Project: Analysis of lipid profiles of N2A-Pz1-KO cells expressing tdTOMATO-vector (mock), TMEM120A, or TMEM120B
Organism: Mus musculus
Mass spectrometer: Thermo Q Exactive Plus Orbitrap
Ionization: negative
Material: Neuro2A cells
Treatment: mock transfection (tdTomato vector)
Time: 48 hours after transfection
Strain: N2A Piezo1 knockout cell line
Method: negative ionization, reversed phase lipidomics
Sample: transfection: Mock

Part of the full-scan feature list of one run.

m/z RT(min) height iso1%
233.0452 9.14 4.9e4 -
274.1448 9.14 4.8e4 -
583.3248 9.15 3.3e5 -
352.2242 9.15 2.2e5 -
281.1733 9.15 7.4e4 -
207.9945 9.15 5.0e4 -
261.0416 9.16 2.3e5 -
517.2546 9.17 1.4e5 23
460.2547 9.17 5.7e4 -
544.3039 9.17 4.9e4 -
443.2988 9.17 4.7e4 -
747.4573 9.18 4.9e4 -
548.2988 9.19 2.9e5 -
296.0083 9.19 6.5e4 -
638.3551 9.19 4.8e4 -
442.2955 9.19 1.5e5 -
239.0596 9.19 1.3e5 -
267.1601 9.19 1.1e5 -
538.3506 9.19 1.0e5 -
1019.6131 9.19 1.0e5 -
705.3242 9.19 8.7e4 -
703.4316 9.19 8.3e4 33
470.2541 9.19 7.2e4 50
460.4002 9.20 1.2e5 27
999.5486 9.20 1.1e5 63
315.2539 9.20 8.0e4 -
252.9978 9.20 6.3e4 -
975.5497 9.20 4.8e4 -
1001.5671 9.21 3.9e5 63
459.2515 9.21 1.9e5 -
1025.5667 9.21 1.7e5 64
353.2157 9.21 1.5e5 17
615.3784 9.21 1.4e5 -
281.2120 9.21 8.4e4 -
1105.5520 9.21 5.8e4 58
612.3883 9.21 5.5e4 -
664.2838 9.22 3.7e5 -
585.2555 9.22 7.8e4 -
616.3620 9.22 7.2e4 -
437.2575 9.22 7.0e4 -
343.2658 9.22 6.9e4 -
650.2682 9.22 6.4e4 -
534.2618 9.22 5.6e4 -
323.2060 9.22 4.7e4 -
484.3643 9.22 4.7e4 -
330.2648 9.23 4.0e5 24
977.5674 9.23 3.2e5 53
659.4038 9.23 8.9e4 -
828.2921 9.23 8.0e4 34
1020.6166 9.23 6.4e4 -
500.6341 9.23 5.7e4 -
530.3014 9.23 5.3e4 -
405.2471 9.23 4.9e4 -
658.2669 9.23 4.8e4 -
640.2842 9.24 2.3e5 36
746.2878 9.24 1.5e5 -
611.3202 9.24 1.5e5 -
688.2853 9.24 1.2e5 43
584.3281 9.24 1.1e5 -
1047.5475 9.24 7.0e4 -
387.2730 9.24 6.0e4 -
558.2369 9.24 5.9e4 -
568.3522 9.24 5.0e4 -
226.0576 9.25 1.8e5 -
953.5676 9.25 1.2e5 49
211.1703 9.25 1.1e5 -
281.2484 9.25 1.0e5 -
560.2876 9.25 5.0e4 -
804.2924 9.25 4.7e4 -
571.3517 9.26 1.9e5 32
665.2874 9.26 1.3e5 -
1023.5480 9.26 1.2e5 82
535.3037 9.26 1.0e5 34
561.2556 9.26 6.0e4 -
714.3562 9.26 5.9e4 -
232.0488 9.26 5.0e4 -
598.2549 9.26 4.7e4 -
644.2966 9.26 6.8e4 -
527.3252 9.28 2.9e5 -
322.2136 9.28 1.2e5 -
722.2882 9.28 8.7e4 -
261.0242 9.29 7.9e4 -
417.2408 9.30 6.5e4 -
713.3527 9.31 1.2e5 -
622.3725 9.31 8.8e4 43
205.1597 9.32 2.4e5 19
1027.5805 9.32 8.6e4 53
690.3012 9.32 8.0e4 -
528.3284 9.32 7.2e4 -
534.2806 9.32 5.6e4 -
488.2779 9.32 3.6e5 -
457.3645 9.32 1.0e5 -
396.2599 9.33 9.4e4 -
485.2669 9.33 6.2e4 -
327.1560 9.33 4.9e4 -
251.1652 9.34 1.1e5 -
469.0291 9.34 8.2e4 -
523.3038 9.34 5.0e4 -
265.1637 9.35 2.3e5 -
1077.6171 9.36 5.6e4 -
365.1654 9.37 1.3e5 -
800.3572 9.37 9.7e4 -
996.6170 9.38 1.3e5 -
729.3838 9.38 8.1e4 -
697.3580 9.38 6.3e4 -
233.0296 9.38 6.1e4 -
698.3648 9.38 5.8e4 -
233.0452 9.39 8.3e4 -
666.2996 9.39 5.8e4 -
395.2566 9.39 3.8e5 -
971.6144 9.39 1.6e5 58
530.3013 9.39 1.4e5 29
367.1624 9.39 7.7e4 -
1158.7032 9.39 7.3e4 -
1078.6202 9.39 5.4e4 -
227.0540 9.40 4.0e5 12
718.3532 9.40 3.0e5 -
995.6139 9.40 2.2e5 -
485.0686 9.40 5.1e4 -
480.3092 9.41 3.4e5 -
1049.6804 9.41 3.1e5 67
616.3619 9.41 1.6e5 42
311.2015 9.41 7.6e4 -
1131.6844 9.41 7.1e4 -
763.3286 9.41 5.8e4 -
1045.6273 9.41 5.4e4 -
1076.7018 9.42 3.1e5 38
681.3245 9.42 2.8e5 42
223.1703 9.42 2.7e5 -
997.6294 9.42 2.4e5 -
226.0576 9.42 2.3e5 -
1094.6560 9.42 1.5e5 48
579.3067 9.42 1.2e5 -
318.2140 9.42 6.8e4 -
412.3430 9.42 6.1e4 -
612.3046 9.42 5.9e4 -
482.7561 9.42 5.0e4 -
1120.6710 9.43 1.2e5 -
1157.6994 9.43 1.2e5 -
319.2102 9.43 1.1e5 -
826.3726 9.43 6.9e4 -
428.1611 9.43 6.7e4 -
388.3066 9.43 4.9e4 -
605.3646 9.44 2.8e5 23
719.3566 9.44 1.0e5 -
442.2664 9.44 8.6e4 -
558.3239 9.44 4.7e4 -
475.2890 9.45 2.8e5 -
339.2902 9.45 1.4e5 -
998.6329 9.45 9.9e4 -
481.3125 9.45 9.1e4 -
469.2935 9.45 8.0e4 -
409.0874 9.45 6.7e4 -
1021.6287 9.45 2.6e5 50
630.3683 9.45 5.7e4 -
255.1601 9.45 5.4e4 -
669.4086 9.45 5.0e4 -
1047.6438 9.46 1.9e5 50
443.2628 9.46 1.6e5 -
480.2990 9.46 1.0e5 41
402.2715 9.46 9.2e4 -
411.0845 9.46 6.4e4 -
303.2014 9.46 6.3e4 -
428.3380 9.46 6.2e4 -
241.1809 9.46 4.9e4 -
399.2558 9.47 1.4e5 -
339.1649 9.47 9.5e4 -
578.3106 9.47 8.4e4 -
284.1478 9.47 7.5e4 -
329.1888 9.47 5.2e4 -
338.1316 9.47 5.2e4 -
401.1421 9.48 3.8e5 19
803.5267 9.48 5.6e4 -
229.9694 9.48 5.4e4 -
462.2703 9.48 5.2e4 -
608.2964 9.49 3.7e5 30
405.1362 9.49 1.2e5 -
288.0305 9.49 8.3e4 -
421.3297 9.49 7.0e4 -
1067.6333 9.49 6.1e4 -
415.2232 9.49 6.0e4 -
387.1559 9.49 5.3e4 -
295.1581 9.50 3.3e5 23
363.1762 9.50 3.2e5 17
694.5038 9.50 2.7e5 41
263.1834 9.50 1.7e5 -
439.1160 9.50 1.2e5 -
557.3205 9.50 1.2e5 -
309.1737 9.50 1.1e5 -
419.2413 9.50 1.0e5 -
257.2122 9.50 9.9e4 -
858.5124 9.50 6.7e4 -
1046.6530 9.50 6.5e4 -
375.1980 9.50 6.1e4 -
1121.6746 9.50 5.7e4 -
640.3465 9.50 5.6e4 -
262.1873 9.50 5.3e4 -
720.5192 9.51 2.8e5 41
399.3478 9.51 2.6e5 25
461.2671 9.51 1.6e5 -
538.3143 9.51 1.3e5 -
313.2383 9.51 1.2e5 -
445.1793 9.51 1.2e5 -
574.3148 9.51 1.0e5 -
1019.6345 9.51 9.1e4 -
285.2434 9.51 8.5e4 -
529.3020 9.51 8.4e4 -
884.5274 9.51 5.6e4 -
527.1822 9.51 5.5e4 -
649.3353 9.51 5.3e4 -
546.2808 9.51 2.8e5 32
464.1378 9.51 2.2e5 -
802.5233 9.51 9.7e4 -
441.1129 9.51 9.0e4 -
776.5079 9.51 8.8e4 66
337.2051 9.51 7.2e4 -
201.1132 9.51 5.6e4 -
201.1746 9.52 2.8e5 -
548.4162 9.52 2.0e5 -
534.2807 9.52 1.5e5 41
506.3132 9.52 1.1e5 -
260.1914 9.53 2.5e5 18
259.1913 9.53 1.8e5 27
466.1347 9.53 1.5e5 -
437.1188 9.53 1.2e5 -
402.2714 9.53 1.0e5 -
426.8764 9.53 9.7e4 -
947.6150 9.53 6.3e4 -
519.4091 9.53 5.3e4 -
416.0218 9.53 4.8e4 -
298.2467 9.54 3.7e5 -
628.2842 9.54 6.8e4 -
468.1320 9.54 6.1e4 -
379.2465 9.54 6.1e4 -
307.2278 9.54 5.6e4 -
397.2594 9.54 5.0e4 -
239.1288 9.55 8.8e4 -
1079.6316 9.55 7.0e4 -
357.1593 9.55 6.6e4 -
287.1839 9.55 4.8e4 -
1006.6012 9.56 1.3e5 -
737.3885 9.56 1.1e5 55
356.1865 9.56 1.1e5 -
467.2777 9.56 9.8e4 -
513.3095 9.56 7.8e4 -
365.2365 9.56 7.6e4 -
504.2809 9.56 6.5e4 -
478.6233 9.56 6.3e4 -
1056.6348 9.56 5.8e4 -
592.3614 9.56 5.7e4 -
477.2627 9.56 5.7e4 -
202.1780 9.56 5.0e4 -
259.9992 9.56 4.9e4 -
377.2270 9.57 1.9e5 -
518.4058 9.57 1.4e5 -
371.1937 9.57 1.1e5 -
398.2127 9.57 9.6e4 -
931.5812 9.57 8.8e4 -
235.1703 9.57 8.0e4 -
379.2238 9.57 7.7e4 -
390.2680 9.57 7.5e4 -
1027.5797 9.57 6.9e4 -
727.3682 9.57 6.1e4 -
709.4305 9.57 5.8e4 -
299.2501 9.57 5.5e4 -
700.4544 9.57 5.1e4 -
221.0466 9.57 4.9e4 -
376.2305 9.57 4.8e4 -
396.2157 9.58 2.1e5 -
287.9942 9.58 1.9e5 -
501.3065 9.58 1.4e5 -
665.4224 9.58 7.0e4 -
1003.6039 9.58 6.0e4 -
353.3058 9.58 5.9e4 -
324.2179 9.58 5.5e4 -
370.2000 9.58 5.0e4 -
334.2233 9.58 2.6e5 17
1005.5986 9.58 1.6e5 -
454.2841 9.58 1.2e5 -
1006.6888 9.58 1.1e5 68
1055.6312 9.58 8.2e4 -
549.4195 9.58 6.3e4 -
512.3069 9.59 2.6e5 -
477.9621 9.59 8.7e4 -
621.3047 9.59 7.4e4 -
1120.6712 9.59 7.1e4 -
955.5835 9.59 5.1e4 -
374.2402 9.59 5.1e4 -
983.6044 9.59 4.7e4 -
669.4082 9.60 1.5e5 33
664.4188 9.60 1.3e5 -
505.3018 9.60 1.2e5 -
1030.6888 9.60 6.4e4 -
584.3395 9.60 5.6e4 -
255.1602 9.60 5.1e4 -
369.1967 9.61 1.7e5 -
375.2366 9.61 7.9e4 -
273.9764 9.61 7.2e4 -
492.8884 9.61 5.7e4 -
606.3677 9.61 5.5e4 -
506.3248 9.62 3.6e5 -
489.2771 9.62 3.4e5 44
1023.6445 9.62 3.2e5 61
506.3151 9.62 1.6e5 37
1183.7141 9.62 1.1e5 41
648.3496 9.62 9.4e4 -
584.3729 9.62 8.6e4 -
1105.6481 9.62 6.4e4 -
627.3415 9.62 6.2e4 -
579.9180 9.62 5.6e4 -
309.1739 9.63 5.8e4 -
315.2538 9.63 4.9e4 -
550.3143 9.64 4.0e5 33
642.3772 9.64 2.1e5 -
586.3990 9.64 2.0e5 -
556.3175 9.64 2.0e5 -
403.2679 9.64 1.6e5 25
1045.6498 9.64 9.1e4 -
726.4569 9.64 8.7e4 -
797.4477 9.64 8.4e4 -
507.3096 9.64 7.9e4 -
1108.7573 9.64 7.5e4 83
341.2694 9.64 5.8e4 -
325.2747 9.64 5.3e4 -
227.0540 9.64 4.0e5 -
361.2594 9.64 3.1e5 23
421.2722 9.64 1.3e5 -
558.3146 9.64 6.6e4 -
409.2626 9.64 4.7e4 -
744.3685 9.65 2.7e5 -
724.3812 9.65 9.2e4 -
908.3767 9.65 4.9e4 -
583.3361 9.66 1.6e5 -
507.3279 9.66 1.1e5 -
826.3726 9.66 9.1e4 50
573.3902 9.66 7.5e4 -
572.2976 9.66 7.2e4 -
1025.6512 9.66 6.3e4 -
281.2487 9.67 1.4e5 -
730.3534 9.67 5.1e4 -
269.2484 9.67 4.9e4 -
227.0925 9.67 4.7e4 -
666.2993 9.68 1.1e5 -
351.2208 9.68 6.7e4 -
311.2590 9.68 5.0e4 -
743.3990 9.69 2.2e5 45
745.3720 9.69 1.1e5 -
643.3807 9.69 8.1e4 -
678.3406 9.69 4.7e4 -
470.2548 9.70 7.5e4 -
285.0355 9.70 5.6e4 -
387.2902 9.70 9.1e4 -
709.4304 9.71 7.3e4 -
487.3440 9.71 5.7e4 -
981.5993 9.72 3.8e5 57
537.3190 9.72 2.9e5 23
1081.6489 9.72 1.5e5 71
566.3079 9.72 6.9e4 -
278.1760 9.72 5.1e4 -
1163.6494 9.73 7.7e4 57
564.2748 9.73 6.5e4 -
960.6079 9.73 6.4e4 -
818.3095 9.73 5.0e4 -
339.2537 9.73 4.7e4 -
228.1322 9.74 5.5e4 -
493.3125 9.74 4.9e4 -
255.1602 9.74 4.8e4 -
1001.6515 9.75 2.1e5 38
1003.5801 9.75 1.2e5 50
576.3306 9.75 1.1e5 -
576.2709 9.75 9.0e4 -
538.3510 9.75 6.4e4 -
567.3401 9.75 4.8e4 -
979.5805 9.76 3.3e5 61
486.3407 9.76 3.0e5 -
438.2708 9.76 2.0e5 -
563.2714 9.76 1.9e5 -
478.6260 9.76 1.4e5 32
1061.5820 9.76 1.1e5 61
618.2890 9.76 8.2e4 -
536.2519 9.76 8.1e4 46
983.6050 9.76 7.3e4 -
1143.5851 9.76 6.1e4 -
232.0488 9.76 5.9e4 -
1049.6593 9.76 5.5e4 -
916.5705 9.76 4.9e4 -
233.0453 9.77 9.4e4 -
482.2534 9.77 6.9e4 54
636.2829 9.77 5.6e4 -
507.3157 9.77 5.6e4 -
578.2192 9.77 5.3e4 -
964.6429 9.77 5.3e4 -
521.3041 9.77 5.1e4 -
522.2999 9.77 1.1e5 47
484.3311 9.77 8.3e4 -
477.9590 9.78 9.0e4 37
541.2891 9.78 8.0e4 -
211.0976 9.78 6.6e4 -
225.1860 9.79 2.8e5 -
281.2489 9.80 1.3e5 -
